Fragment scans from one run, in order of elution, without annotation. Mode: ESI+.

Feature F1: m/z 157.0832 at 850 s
# >70%
115.9641
# 10-30%
74.9380,157.0833
# <10%
92.9483,102.0914,133.9743

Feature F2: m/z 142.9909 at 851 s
# >70%
100.1123,103.9558,121.9660
# 10-30%
62.9296,122.0193,131.9617
# <10%
104.9544

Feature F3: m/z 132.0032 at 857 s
# >70%
88.0045,115.9640
# 30-70%
89.0022,97.0097,117.9594
# 10-30%
72.9376,98.0074,113.9636
# <10%
73.0652,78.9993,79.9971,90.9479,98.9615,100.0145,106.0150,116.9728

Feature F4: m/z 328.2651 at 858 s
# >70%
264.8719
# 30-70%
75.0265,98.9843,208.8821,236.8770,246.8615,282.8826
# 10-30%
93.0368,218.8665,226.8929,254.8877,263.8748
# <10%
117.0731,190.8725,202.8767,235.8792,245.8653,281.8842,286.2186,304.2296

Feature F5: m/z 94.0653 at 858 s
# >70%
94.0654
# 30-70%
71.0297
# 10-30%
80.0349
# <10%
62.0245,67.0548,72.0283,82.0143

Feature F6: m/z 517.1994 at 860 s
# >70%
335.1651
# 30-70%
254.9706
# 10-30%
226.9397,333.1506,336.1689,443.1642
# <10%
64.0236,72.9195,90.0241,148.8175,198.9453,216.9572,236.9613,272.9822,353.1744,391.1917,413.1453,431.1522

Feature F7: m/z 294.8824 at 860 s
# >70%
157.0492
# 10-30%
115.0392,129.0183,158.0522
# <10%
105.0182,133.0494,149.0227,203.0909,225.0202,225.8892,225.9137,230.9205,235.8694,248.8784,249.0777,253.8810,272.0945

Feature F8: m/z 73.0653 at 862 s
# >70%
73.0652
# 10-30%
57.4914,62.0464

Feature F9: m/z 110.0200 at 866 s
# >70%
87.0043
# 10-30%
72.9376,96.0095
# <10%
77.9992,88.0045,90.9479,97.0096

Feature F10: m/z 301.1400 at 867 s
# >70%
236.8772
# 30-70%
206.8871,208.8825,218.8670,254.8874
# 10-30%
113.9636,219.8982,224.8981,226.8936,237.9081,301.1387
# <10%
141.9590,188.8765,189.0085,190.8718,236.9150,237.8765,250.8939,253.8811,255.8848,264.0122,291.6865

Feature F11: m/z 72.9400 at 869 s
# >70%
72.9377
# 30-70%
55.0549
# 10-30%
50.1411,51.2924,60.2645

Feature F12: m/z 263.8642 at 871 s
# >70%
191.0362,235.0622
# 30-70%
217.0519
# 10-30%
177.0214,222.9072
# <10%
64.0061,72.9198,99.8726,105.0337,113.9640,116.9632,137.9635,143.9857,155.9740,173.0259,177.0907,192.0387,198.9288,236.0654

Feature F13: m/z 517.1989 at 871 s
# >70%
254.9703,335.1662
# 10-30%
226.9406,236.9614,333.1480,336.1702
# <10%
54.0068,73.0544,142.8865,152.0074,419.2195

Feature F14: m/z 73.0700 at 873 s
# >70%
50.6374,51.8106,52.0599,53.3119,54.3890,60.2115

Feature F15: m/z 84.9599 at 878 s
# >70%
67.0171,67.0547
# 30-70%
57.0707

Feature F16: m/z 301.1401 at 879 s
# >70%
236.8773
# 30-70%
206.8869,208.8828,218.8660,254.8873
# 10-30%
224.8981,226.8934
# <10%
64.0516,72.9186,78.9503,79.9490,82.1150,98.9850,113.9357,148.8197,184.9900,207.1320,219.8975,237.9076,246.7898,250.8912,301.1405

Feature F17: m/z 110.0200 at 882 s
# >70%
87.0044
# 10-30%
72.9376,96.0096
# <10%
69.0705,77.9993,88.0045,90.9479,97.0098

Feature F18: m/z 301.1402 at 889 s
# >70%
236.8780
# 30-70%
206.8877,208.8835,254.8868
# 10-30%
113.9638,218.8678,224.8980,226.8939,301.1400
# <10%
52.9786,73.9655,190.8717,226.1507,237.9065,284.2291

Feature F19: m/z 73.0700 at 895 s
# >70%
51.6704,59.7148,60.2628,61.9300,64.0484

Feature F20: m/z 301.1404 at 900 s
# >70%
236.8773
# 30-70%
206.8871,208.8813,218.8669,254.8872
# 10-30%
224.8977,226.8931,237.9091,301.1411
# <10%
172.1501,189.0086

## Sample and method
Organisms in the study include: Bacteria, Fungi
Acquired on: Q Exactive Plus
This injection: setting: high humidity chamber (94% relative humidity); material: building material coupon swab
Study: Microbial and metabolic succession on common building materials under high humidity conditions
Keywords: metabolomics, built environment
Accession: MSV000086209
